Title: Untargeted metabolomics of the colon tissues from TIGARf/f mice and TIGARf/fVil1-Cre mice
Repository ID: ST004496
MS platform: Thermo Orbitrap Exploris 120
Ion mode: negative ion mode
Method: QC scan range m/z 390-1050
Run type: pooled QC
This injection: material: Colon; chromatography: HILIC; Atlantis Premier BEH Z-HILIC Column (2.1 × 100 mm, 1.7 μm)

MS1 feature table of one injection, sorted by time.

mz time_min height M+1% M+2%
695.0387 4.54 1.7e4 - -
559.1225 4.54 1.7e4 - -
822.9849 4.54 1.7e4 - -
499.1011 4.54 1.6e4 - -
783.9761 4.54 1.6e4 - -
726.1025 4.54 1.6e4 - -
583.0080 4.54 1.6e4 - -
805.1305 4.54 1.6e4 - -
596.0082 4.54 1.6e4 - -
656.0267 4.54 1.4e4 - -
535.0494 4.54 1.4e4 - -
678.0121 4.54 1.4e4 - -
407.0346 4.54 1.4e4 - -
394.0451 4.54 1.3e4 - -
635.0163 4.54 1.3e4 - -
643.0298 4.54 1.3e4 - -
555.9894 4.54 1.3e4 - -
845.0642 4.54 1.3e4 - -
737.0254 4.54 1.3e4 - -
993.0968 4.54 1.2e4 - -
769.0720 4.54 1.2e4 - -
927.0614 4.54 1.2e4 - -
920.9574 4.54 1.2e4 - -
721.9741 4.54 1.2e4 - -
725.0324 4.54 1.2e4 - -
832.0659 4.54 1.2e4 - -
808.1048 4.54 1.2e4 - -
664.0159 4.54 1.1e4 - -
429.0265 4.54 1.1e4 - -
865.9785 4.54 1.1e4 - -
574.0217 4.54 1.1e4 - -
992.0277 4.54 1.1e4 - -
616.0126 4.54 1.1e4 - -
761.9907 4.55 1.9e4 - -
613.0356 4.55 1.7e4 - -
740.9817 4.55 1.6e4 - -
738.0311 4.55 1.6e4 - -
701.9723 4.55 1.5e4 - -
819.0304 4.55 1.4e4 45 -
734.9736 4.55 1.4e4 - -
